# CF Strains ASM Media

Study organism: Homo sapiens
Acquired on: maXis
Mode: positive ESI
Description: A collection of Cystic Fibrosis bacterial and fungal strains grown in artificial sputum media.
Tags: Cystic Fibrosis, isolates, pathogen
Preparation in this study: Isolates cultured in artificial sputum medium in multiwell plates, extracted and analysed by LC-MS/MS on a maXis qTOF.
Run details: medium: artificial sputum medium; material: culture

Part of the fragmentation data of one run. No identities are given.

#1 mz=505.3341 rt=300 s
(98.976;121) / (202.101;123) / (206.979;125) / (213.150;114) / (222.147;96) / (249.003;127) / (265.121;92) / (273.176;102) / (316.973;88) / (335.214;115) / (342.859;96) / (394.776;90) / (453.094;110) / (505.334;1000)

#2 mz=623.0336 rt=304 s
(152.102;159) / (212.915;153) / (269.940;179) / (291.956;183) / (331.946;166) / (414.957;170) / (455.989;146) / (475.996;323) / (477.902;157) / (477.990;419) / (540.006;805) / (558.021;320) / (620.771;155) / (623.027;1000)

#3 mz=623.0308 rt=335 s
(149.945;135) / (331.957;177) / (391.985;144) / (409.158;316) / (416.951;137) / (446.912;149) / (457.983;158) / (459.987;137) / (477.987;546) / (540.010;779) / (541.009;167) / (558.018;242) / (621.417;1000) / (623.028;574)

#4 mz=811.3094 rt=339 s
(119.047;27) / (184.073;23) / (321.758;22) / (409.158;73) / (425.136;1000) / (426.138;265) / (426.241;25) / (426.709;25) / (427.139;134) / (427.196;29) / (428.134;35) / (428.168;31) / (428.281;26) / (428.765;23)

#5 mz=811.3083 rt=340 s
(219.147;39) / (253.050;33) / (256.741;31) / (409.159;71) / (424.135;28) / (424.802;31) / (425.135;1000) / (426.139;441) / (426.195;28) / (427.137;153) / (428.146;28) / (558.740;33) / (648.998;29) / (681.952;31)

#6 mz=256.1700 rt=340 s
(110.977;90) / (121.081;96) / (153.020;95) / (159.069;335) / (170.086;86) / (172.078;1000) / (173.082;121) / (183.071;92) / (184.073;306) / (185.081;183) / (194.052;85) / (198.092;177) / (212.105;196) / (256.170;158)

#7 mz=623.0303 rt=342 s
(351.949;229) / (393.973;239) / (409.163;347) / (410.168;323) / (455.990;377) / (456.884;243) / (457.986;343) / (475.996;249) / (477.986;825) / (540.009;1000) / (541.008;300) / (558.017;411) / (621.432;347) / (623.029;650)

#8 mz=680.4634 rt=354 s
(161.068;170) / (164.920;187) / (187.112;219) / (279.940;170) / (302.100;152) / (320.233;198) / (359.219;159) / (359.257;184) / (365.151;152) / (382.857;219) / (393.009;166) / (586.989;173) / (606.991;194) / (680.464;1000)

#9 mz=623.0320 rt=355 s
(124.002;176) / (199.125;192) / (214.994;178) / (259.805;181) / (269.933;189) / (308.938;178) / (373.979;312) / (393.967;362) / (415.970;351) / (440.138;212) / (455.996;293) / (477.992;719) / (540.009;741) / (623.027;1000)

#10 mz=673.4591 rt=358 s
(175.134;85) / (224.923;91) / (317.205;167) / (341.207;792) / (342.208;107) / (359.217;1000) / (359.276;154) / (360.224;118) / (361.220;93) / (396.239;91) / (458.998;91) / (511.067;103) / (575.497;88) / (595.899;93)

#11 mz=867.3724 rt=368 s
(50.069;63) / (102.053;57) / (110.116;72) / (124.085;73) / (423.095;57) / (437.197;99) / (438.181;55) / (438.209;86) / (439.263;62) / (453.168;1000) / (453.223;208) / (454.172;210) / (455.167;140) / (528.996;63)

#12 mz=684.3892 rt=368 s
(136.865;105) / (137.058;82) / (227.083;93) / (229.086;84) / (257.219;105) / (266.843;81) / (266.960;78) / (268.173;469) / (270.183;1000) / (271.192;106) / (357.139;78) / (437.190;519) / (438.194;146) / (453.180;79)

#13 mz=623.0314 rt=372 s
(123.120;209) / (289.952;277) / (292.836;170) / (324.149;424) / (326.133;172) / (354.945;167) / (393.856;170) / (393.961;206) / (415.969;302) / (437.185;226) / (477.991;243) / (540.003;661) / (559.031;232) / (623.031;1000)

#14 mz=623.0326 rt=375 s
(82.972;211) / (153.946;200) / (310.932;191) / (331.955;194) / (341.176;211) / (357.150;194) / (393.970;277) / (415.962;266) / (455.993;386) / (477.986;505) / (497.165;231) / (540.007;1000) / (558.021;229) / (623.032;714)

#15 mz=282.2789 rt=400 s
(80.049;87) / (105.036;113) / (136.937;90) / (146.056;143) / (159.068;420) / (168.084;198) / (172.076;356) / (182.097;89) / (184.075;1000) / (185.082;318) / (186.079;100) / (198.088;241) / (207.096;97) / (236.892;104)

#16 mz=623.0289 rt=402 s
(125.995;280) / (218.118;265) / (289.949;233) / (352.937;251) / (395.962;316) / (400.106;247) / (415.968;236) / (456.366;236) / (466.082;247) / (498.247;291) / (511.769;313) / (540.013;596) / (558.014;244) / (623.026;1000)

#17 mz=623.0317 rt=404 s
(186.971;261) / (322.272;250) / (326.144;258) / (413.975;375) / (442.247;277) / (455.987;481) / (475.999;466) / (477.982;364) / (498.267;254) / (537.027;246) / (540.004;720) / (558.024;1000) / (621.420;481) / (623.029;470)

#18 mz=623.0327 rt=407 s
(144.004;181) / (184.970;240) / (233.129;191) / (310.172;184) / (329.957;194) / (349.940;204) / (413.984;349) / (457.974;184) / (477.991;654) / (533.168;211) / (540.005;1000) / (558.023;756) / (602.023;204) / (623.027;878)

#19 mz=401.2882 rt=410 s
(110.104;96) / (147.077;127) / (184.090;86) / (188.161;86) / (201.926;100) / (210.968;98) / (223.135;100) / (266.184;108) / (296.294;297) / (296.354;115) / (297.296;112) / (327.287;96) / (399.177;102) / (401.289;1000)

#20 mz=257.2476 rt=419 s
(93.057;94) / (108.042;70) / (112.994;89) / (142.062;100) / (146.062;250) / (147.066;256) / (161.811;100) / (165.841;84) / (175.063;1000) / (176.069;77) / (186.058;90) / (188.072;153) / (189.073;73) / (232.838;122)

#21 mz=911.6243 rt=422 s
(118.097;151) / (119.097;164) / (157.052;113) / (283.021;123) / (292.219;123) / (495.234;116) / (550.795;131) / (587.399;131) / (638.898;164) / (653.283;134) / (769.543;134) / (849.207;118) / (878.117;156) / (911.629;1000)

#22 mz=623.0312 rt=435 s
(227.920;330) / (277.054;397) / (288.046;351) / (354.940;474) / (367.335;325) / (393.163;335) / (393.975;474) / (414.949;330) / (415.977;376) / (455.985;340) / (477.991;788) / (540.004;902) / (558.017;778) / (623.032;1000)

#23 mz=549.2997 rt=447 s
(146.987;98) / (157.992;98) / (184.078;174) / (199.102;100) / (234.120;108) / (279.717;103) / (308.096;108) / (348.288;100) / (379.171;1000) / (380.178;129) / (380.220;115) / (459.339;107) / (482.205;110) / (488.265;110)

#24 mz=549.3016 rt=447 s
(104.103;136) / (105.008;167) / (193.043;139) / (233.115;177) / (249.163;156) / (260.154;132) / (262.168;132) / (357.985;127) / (378.877;129) / (379.171;1000) / (380.169;368) / (381.175;144) / (420.202;156) / (487.278;175)

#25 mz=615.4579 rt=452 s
(117.092;83) / (123.120;70) / (180.136;63) / (199.212;65) / (225.060;63) / (259.161;77) / (308.808;65) / (319.222;1000) / (320.231;176) / (321.215;62) / (379.167;65) / (382.013;104) / (413.274;75) / (527.327;60)

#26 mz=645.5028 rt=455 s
(211.207;21) / (220.016;21) / (242.107;18) / (259.145;18) / (288.225;23) / (341.194;19) / (342.157;17) / (343.221;29) / (344.927;17) / (345.237;1000) / (346.241;183) / (347.246;109) / (386.268;17) / (488.278;17)

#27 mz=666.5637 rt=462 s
(205.162;85) / (321.240;122) / (323.279;98) / (345.236;231) / (366.148;101) / (366.297;1000) / (367.145;84) / (367.302;132) / (368.250;119) / (376.258;93) / (522.260;98) / (523.391;85) / (663.458;192) / (664.540;96)

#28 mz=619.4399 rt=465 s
(269.000;101) / (319.224;124) / (321.237;1000) / (321.316;97) / (322.241;255) / (323.168;97) / (323.254;165) / (413.986;110) / (476.009;101) / (477.982;138) / (540.001;289) / (558.016;159) / (560.292;103) / (619.432;184)

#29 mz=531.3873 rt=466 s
(88.047;143) / (119.090;124) / (123.113;115) / (137.130;136) / (142.938;122) / (153.136;122) / (162.114;155) / (204.124;183) / (213.017;160) / (267.124;134) / (321.241;174) / (403.218;136) / (504.273;122) / (531.386;1000)

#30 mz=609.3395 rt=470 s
(201.006;96) / (211.063;91) / (220.849;101) / (263.193;81) / (287.147;89) / (309.172;104) / (311.253;223) / (313.212;101) / (321.241;198) / (323.243;89) / (421.225;107) / (459.685;94) / (523.296;83) / (609.340;1000)

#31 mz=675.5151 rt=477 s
(196.865;76) / (203.122;67) / (321.240;1000) / (321.284;80) / (321.289;130) / (322.243;229) / (375.295;68) / (376.314;77) / (377.265;427) / (378.267;152) / (379.194;77) / (379.266;70) / (381.307;73) / (585.532;73)

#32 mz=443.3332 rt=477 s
(81.071;120) / (128.074;94) / (138.126;71) / (141.067;86) / (148.953;91) / (184.077;91) / (188.068;91) / (193.109;89) / (284.270;96) / (299.181;76) / (343.320;122) / (349.164;76) / (399.230;86) / (443.329;1000)

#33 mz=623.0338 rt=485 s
(192.047;155) / (289.942;176) / (351.960;200) / (393.973;174) / (423.378;148) / (455.986;196) / (456.986;148) / (477.987;162) / (505.363;172) / (540.005;339) / (541.008;181) / (558.031;289) / (619.855;143) / (623.029;1000)

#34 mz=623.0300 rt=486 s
(115.075;258) / (215.032;269) / (264.271;398) / (265.267;299) / (282.296;246) / (401.284;258) / (415.968;360) / (416.944;292) / (445.190;250) / (475.993;318) / (477.992;610) / (540.007;1000) / (558.018;303) / (623.030;924)

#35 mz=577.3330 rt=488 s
(95.095;99) / (149.021;100) / (155.107;107) / (161.091;99) / (173.018;104) / (233.114;168) / (234.118;150) / (247.068;104) / (261.142;181) / (265.190;107) / (379.169;1000) / (407.200;354) / (408.204;141) / (460.738;102)

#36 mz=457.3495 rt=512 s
(146.056;114) / (157.957;116) / (184.079;134) / (185.219;92) / (188.147;116) / (216.097;102) / (261.059;136) / (295.229;94) / (302.145;94) / (333.168;110) / (347.013;90) / (438.355;96) / (455.279;110) / (457.348;1000)

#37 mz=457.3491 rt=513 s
(116.105;172) / (147.050;134) / (149.045;124) / (168.079;114) / (169.081;126) / (188.068;146) / (197.110;114) / (203.097;129) / (244.870;129) / (317.213;124) / (377.330;199) / (438.340;134) / (455.411;159) / (457.345;1000)

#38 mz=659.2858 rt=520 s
(147.137;88) / (171.080;69) / (225.045;71) / (287.180;141) / (325.211;71) / (395.088;82) / (465.331;67) / (526.176;79) / (551.328;76) / (583.257;67) / (583.330;93) / (617.416;82) / (657.409;71) / (659.285;1000)

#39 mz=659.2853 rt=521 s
(177.089;157) / (184.071;117) / (251.159;126) / (278.292;146) / (439.201;128) / (478.323;121) / (520.743;106) / (532.319;121) / (551.373;128) / (584.247;110) / (611.366;166) / (639.292;112) / (656.464;112) / (659.285;1000)

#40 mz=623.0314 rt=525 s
(244.920;241) / (264.266;468) / (265.277;260) / (313.282;321) / (393.975;260) / (475.993;272) / (477.992;328) / (479.463;234) / (521.319;257) / (540.005;468) / (557.547;257) / (563.359;257) / (621.414;294) / (623.031;1000)

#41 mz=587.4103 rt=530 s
(88.039;122) / (111.042;134) / (115.094;122) / (159.109;118) / (177.134;122) / (263.193;118) / (280.164;136) / (317.189;112) / (420.315;136) / (421.247;227) / (439.333;154) / (508.989;134) / (585.394;136) / (587.417;1000)

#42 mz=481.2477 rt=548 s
(143.080;129) / (145.099;129) / (148.994;125) / (159.086;109) / (163.148;141) / (165.168;129) / (208.865;109) / (215.046;117) / (300.047;111) / (308.187;123) / (331.171;147) / (338.175;127) / (441.332;111) / (481.248;1000)

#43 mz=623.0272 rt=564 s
(109.105;196) / (125.128;209) / (252.280;215) / (264.268;751) / (265.269;311) / (336.219;199) / (413.971;474) / (415.987;301) / (455.982;298) / (477.987;385) / (540.002;1000) / (541.009;202) / (620.383;207) / (623.032;500)

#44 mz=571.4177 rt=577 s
(87.044;130) / (118.086;114) / (119.953;110) / (129.059;109) / (200.127;184) / (217.150;109) / (250.171;123) / (279.191;117) / (425.327;114) / (516.569;116) / (525.284;117) / (569.375;107) / (569.455;126) / (571.415;1000)

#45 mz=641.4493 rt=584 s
(217.118;240) / (234.155;289) / (269.147;302) / (278.142;237) / (280.159;244) / (296.149;263) / (335.199;331) / (417.307;253) / (424.336;263) / (442.295;354) / (477.317;1000) / (478.326;318) / (479.356;338) / (641.449;744)

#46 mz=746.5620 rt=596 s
(109.098;198) / (123.115;194) / (137.130;141) / (139.121;200) / (167.182;145) / (184.074;832) / (260.168;220) / (267.267;212) / (370.337;147) / (577.519;157) / (603.533;688) / (604.542;469) / (605.547;1000) / (606.549;445)

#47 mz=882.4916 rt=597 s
(104.105;151) / (114.987;131) / (119.082;123) / (246.903;148) / (268.003;123) / (293.092;127) / (304.277;131) / (305.982;1000) / (306.982;462) / (360.113;138) / (393.115;148) / (545.350;131) / (624.316;135) / (882.491;527)

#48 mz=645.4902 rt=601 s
(98.986;191) / (169.079;166) / (242.299;171) / (252.268;301) / (264.269;328) / (265.275;215) / (291.206;159) / (296.207;149) / (321.270;166) / (423.157;154) / (431.292;152) / (582.021;171) / (628.157;178) / (645.490;1000)

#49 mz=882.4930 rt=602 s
(104.107;110) / (225.257;112) / (268.000;181) / (284.995;108) / (299.920;131) / (303.986;179) / (305.978;1000) / (306.982;99) / (307.277;114) / (395.231;142) / (470.129;127) / (688.623;119) / (758.544;104) / (882.493;127)

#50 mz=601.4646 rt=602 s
(144.100;78) / (200.170;81) / (213.081;94) / (236.232;81) / (260.161;109) / (261.162;81) / (309.151;89) / (325.219;90) / (327.197;93) / (337.149;80) / (431.296;78) / (599.411;93) / (599.544;159) / (601.466;1000)

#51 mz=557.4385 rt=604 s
(107.090;53) / (177.129;47) / (184.892;51) / (205.085;56) / (207.102;49) / (212.202;51) / (225.941;51) / (250.145;49) / (280.123;50) / (313.271;54) / (337.284;55) / (532.306;48) / (555.475;86) / (557.436;1000)

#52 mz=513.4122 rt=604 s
(109.102;50) / (123.126;38) / (150.013;41) / (203.065;46) / (233.159;39) / (237.140;39) / (254.256;36) / (256.262;61) / (381.796;42) / (388.451;36) / (399.216;38) / (496.811;51) / (511.432;52) / (513.411;1000)

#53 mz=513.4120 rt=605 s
(164.872;40) / (195.062;28) / (228.229;29) / (231.203;33) / (256.267;45) / (257.264;41) / (283.262;34) / (335.217;29) / (413.284;42) / (424.327;31) / (469.319;43) / (510.263;29) / (511.382;35) / (513.412;1000)

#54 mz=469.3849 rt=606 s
(85.027;30) / (156.136;32) / (195.136;27) / (196.132;38) / (243.175;35) / (247.209;28) / (251.175;30) / (270.241;30) / (341.359;31) / (369.357;30) / (384.188;37) / (467.340;36) / (467.824;35) / (469.386;1000)

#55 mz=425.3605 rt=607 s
(167.079;108) / (203.182;72) / (221.097;69) / (243.842;74) / (258.173;78) / (274.137;68) / (277.190;105) / (324.330;89) / (333.142;78) / (408.331;72) / (411.426;75) / (423.194;97) / (423.284;88) / (425.359;1000)

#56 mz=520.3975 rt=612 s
(123.042;152) / (149.101;159) / (159.116;178) / (163.141;152) / (190.123;150) / (190.161;173) / (191.111;156) / (232.126;213) / (250.145;1000) / (251.144;236) / (296.148;348) / (408.287;150) / (518.341;159) / (520.394;278)

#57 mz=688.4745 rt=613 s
(251.092;210) / (262.143;117) / (269.100;143) / (308.144;155) / (309.182;98) / (325.166;157) / (446.181;105) / (516.320;192) / (576.347;261) / (628.456;247) / (685.431;111) / (686.267;104) / (686.459;435) / (688.475;1000)

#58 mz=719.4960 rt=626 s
(85.102;166) / (157.125;202) / (184.074;432) / (206.139;286) / (227.128;149) / (233.184;155) / (310.232;146) / (340.225;137) / (577.515;1000) / (578.517;381) / (579.528;233) / (589.484;180) / (625.519;140) / (716.517;146)

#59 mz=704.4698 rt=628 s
(87.042;132) / (99.083;139) / (122.970;130) / (157.121;213) / (158.122;128) / (184.072;1000) / (200.118;134) / (206.141;211) / (215.146;127) / (371.273;135) / (605.550;148) / (606.554;155) / (701.581;130) / (704.461;183)

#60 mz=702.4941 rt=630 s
(99.078;217) / (117.095;156) / (157.125;215) / (184.073;1000) / (233.176;158) / (235.156;171) / (260.162;331) / (277.179;140) / (313.198;152) / (428.283;154) / (470.305;144) / (591.370;217) / (605.541;246) / (700.667;146)

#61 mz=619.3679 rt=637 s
(218.080;212) / (332.947;203) / (333.179;209) / (365.171;209) / (394.011;242) / (415.979;312) / (447.316;206) / (455.988;294) / (456.069;200) / (540.009;406) / (559.517;200) / (574.367;200) / (617.368;197) / (619.368;1000)

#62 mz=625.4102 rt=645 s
(97.997;103) / (239.058;273) / (264.264;141) / (265.279;133) / (282.280;109) / (292.932;104) / (335.220;1000) / (336.218;199) / (341.363;114) / (385.202;338) / (386.218;138) / (567.341;122) / (622.035;384) / (623.035;124)

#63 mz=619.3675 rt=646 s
(267.935;299) / (289.946;335) / (318.976;278) / (366.022;366) / (476.300;397) / (540.007;649) / (541.375;314) / (560.513;314) / (573.352;345) / (574.344;325) / (602.586;340) / (616.498;289) / (617.474;711) / (619.368;1000)

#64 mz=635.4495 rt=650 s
(109.098;113) / (203.020;104) / (264.267;522) / (265.271;122) / (302.207;109) / (521.308;183) / (522.310;152) / (523.309;264) / (523.334;193) / (533.077;101) / (631.414;111) / (632.600;103) / (633.439;235) / (635.448;1000)

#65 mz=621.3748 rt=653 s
(252.061;85) / (264.265;74) / (313.182;1000) / (314.188;226) / (329.975;117) / (345.212;109) / (415.970;107) / (477.984;81) / (553.386;610) / (554.390;367) / (558.014;103) / (603.405;77) / (618.598;109) / (619.371;195)

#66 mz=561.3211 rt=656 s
(125.006;143) / (131.072;148) / (223.102;141) / (281.295;252) / (282.278;281) / (309.327;217) / (310.310;250) / (369.120;143) / (457.275;150) / (515.320;219) / (516.322;150) / (559.380;836) / (559.518;288) / (561.324;1000)

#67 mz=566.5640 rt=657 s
(187.034;122) / (236.241;134) / (264.270;521) / (281.297;110) / (282.279;1000) / (283.284;102) / (284.330;110) / (299.298;104) / (303.155;106) / (310.309;270) / (311.314;321) / (327.335;141) / (328.354;102) / (530.542;184)

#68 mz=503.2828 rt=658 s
(111.120;179) / (168.075;156) / (183.062;114) / (184.072;119) / (283.239;114) / (377.192;100) / (391.191;103) / (457.281;133) / (458.279;156) / (486.401;128) / (494.859;119) / (501.270;135) / (501.336;203) / (503.281;1000)

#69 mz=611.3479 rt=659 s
(175.139;72) / (244.181;87) / (263.201;252) / (264.203;127) / (283.262;94) / (313.181;1000) / (314.186;244) / (315.176;103) / (438.281;81) / (553.388;836) / (554.391;327) / (555.330;81) / (555.380;151) / (609.330;227)

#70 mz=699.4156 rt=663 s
(124.083;97) / (166.097;181) / (179.105;107) / (184.073;217) / (311.292;152) / (339.291;110) / (341.198;107) / (359.202;105) / (443.259;100) / (482.992;100) / (500.264;105) / (553.376;104) / (696.640;97) / (699.417;1000)

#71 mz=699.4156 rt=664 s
(100.116;106) / (125.133;108) / (157.122;125) / (166.104;118) / (167.092;129) / (184.073;192) / (260.908;102) / (303.079;108) / (311.292;214) / (553.382;241) / (599.469;106) / (696.539;127) / (697.746;141) / (699.419;1000)

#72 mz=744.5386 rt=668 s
(81.071;78) / (245.160;77) / (251.087;112) / (300.840;94) / (341.290;73) / (603.546;102) / (605.548;96) / (615.494;161) / (632.434;101) / (633.419;77) / (684.514;109) / (687.463;76) / (742.520;183) / (744.536;1000)

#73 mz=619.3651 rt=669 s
(252.267;283) / (264.269;406) / (266.915;330) / (270.113;278) / (285.246;274) / (289.973;321) / (314.278;325) / (373.971;274) / (435.248;292) / (540.010;552) / (559.526;311) / (616.589;288) / (617.404;443) / (619.363;1000)

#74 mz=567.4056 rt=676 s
(236.235;144) / (253.275;186) / (264.268;682) / (281.304;251) / (282.279;1000) / (283.280;148) / (284.296;158) / (297.855;172) / (299.301;188) / (309.322;243) / (310.308;504) / (313.182;409) / (328.196;141) / (565.566;148)

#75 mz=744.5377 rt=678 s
(131.033;88) / (190.162;100) / (207.153;91) / (228.193;88) / (252.092;96) / (603.526;173) / (605.546;104) / (606.557;91) / (615.500;261) / (616.496;99) / (632.418;168) / (742.522;88) / (742.581;91) / (744.534;1000)

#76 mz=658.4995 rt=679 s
(187.115;99) / (203.131;110) / (265.115;95) / (379.299;83) / (500.406;94) / (533.486;86) / (544.367;164) / (545.365;96) / (546.374;295) / (547.375;118) / (549.336;99) / (613.531;88) / (656.486;450) / (658.500;1000)

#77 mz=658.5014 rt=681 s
(153.096;101) / (155.142;94) / (207.068;137) / (225.071;161) / (434.252;111) / (451.239;91) / (544.366;223) / (546.374;418) / (547.370;117) / (655.489;119) / (655.537;98) / (656.487;235) / (656.589;101) / (658.501;1000)

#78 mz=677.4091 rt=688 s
(222.168;148) / (260.164;157) / (269.026;160) / (345.208;185) / (393.214;163) / (400.166;200) / (495.259;252) / (596.875;206) / (615.502;166) / (616.529;172) / (631.165;197) / (631.405;268) / (632.264;154) / (677.411;1000)

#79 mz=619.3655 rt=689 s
(136.085;450) / (189.125;533) / (254.253;525) / (264.269;558) / (307.901;517) / (338.285;492) / (361.317;492) / (390.966;550) / (407.284;625) / (473.264;467) / (475.988;650) / (478.002;492) / (511.108;458) / (619.366;1000)

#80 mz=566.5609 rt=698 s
(120.976;117) / (123.095;134) / (131.090;117) / (264.266;459) / (265.280;113) / (282.281;1000) / (283.284;191) / (299.302;187) / (308.292;117) / (310.309;287) / (311.314;199) / (327.380;122) / (509.361;134) / (564.513;147)

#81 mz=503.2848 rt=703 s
(135.004;117) / (189.035;98) / (206.085;131) / (274.262;102) / (284.100;100) / (322.162;139) / (357.194;133) / (383.208;96) / (415.226;111) / (418.188;139) / (457.280;203) / (458.281;187) / (501.375;154) / (503.280;1000)

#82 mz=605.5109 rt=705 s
(149.135;393) / (165.087;312) / (226.943;295) / (233.913;283) / (264.181;277) / (301.020;289) / (317.203;324) / (321.245;301) / (323.257;861) / (345.201;335) / (507.367;382) / (525.796;416) / (603.407;1000) / (605.509;965)

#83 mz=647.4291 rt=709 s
(87.044;166) / (143.083;166) / (165.079;168) / (282.176;160) / (396.267;179) / (535.330;265) / (576.504;348) / (608.413;257) / (608.548;166) / (609.420;222) / (625.410;163) / (644.609;174) / (645.255;184) / (647.431;1000)

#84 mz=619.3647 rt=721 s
(156.995;142) / (264.268;243) / (284.193;128) / (299.236;152) / (341.179;138) / (354.911;140) / (458.258;138) / (477.928;133) / (515.788;152) / (516.519;184) / (531.526;135) / (540.004;189) / (615.571;150) / (619.365;1000)

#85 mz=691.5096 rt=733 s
(124.077;117) / (228.229;113) / (418.699;101) / (433.293;101) / (538.585;170) / (576.304;99) / (577.482;99) / (579.386;211) / (613.600;99) / (635.446;99) / (689.451;253) / (689.494;140) / (689.688;178) / (691.514;1000)

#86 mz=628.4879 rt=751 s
(118.118;146) / (216.922;103) / (226.952;99) / (266.223;99) / (309.801;107) / (402.241;113) / (409.421;111) / (455.021;115) / (481.145;99) / (560.498;1000) / (561.152;97) / (561.501;780) / (568.447;123) / (585.415;105)

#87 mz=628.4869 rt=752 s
(116.993;81) / (120.976;72) / (159.970;85) / (213.011;70) / (269.254;90) / (303.078;68) / (490.997;73) / (558.312;67) / (560.501;1000) / (561.503;552) / (562.507;150) / (563.517;64) / (626.454;73) / (626.563;80)

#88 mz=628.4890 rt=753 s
(130.102;75) / (149.833;61) / (329.156;73) / (337.229;65) / (340.372;75) / (401.001;61) / (550.688;72) / (559.384;59) / (560.501;1000) / (561.503;366) / (562.505;124) / (566.695;59) / (625.564;67) / (626.290;67)

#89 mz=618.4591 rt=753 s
(80.947;116) / (104.089;105) / (216.917;118) / (260.853;122) / (429.132;106) / (462.955;122) / (475.983;105) / (515.307;105) / (560.500;1000) / (560.574;122) / (561.500;211) / (573.348;127) / (615.578;228) / (616.572;145)

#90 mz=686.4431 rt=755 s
(123.115;97) / (128.930;106) / (147.096;99) / (226.954;101) / (255.971;97) / (319.221;119) / (381.202;137) / (392.320;110) / (541.259;106) / (560.499;1000) / (561.506;504) / (562.494;104) / (683.225;97) / (686.443;135)

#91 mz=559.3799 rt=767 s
(97.102;160) / (104.998;135) / (273.075;157) / (417.254;113) / (457.272;110) / (515.387;132) / (516.333;151) / (546.387;110) / (549.323;132) / (556.578;116) / (557.427;125) / (557.502;116) / (557.575;169) / (559.381;1000)
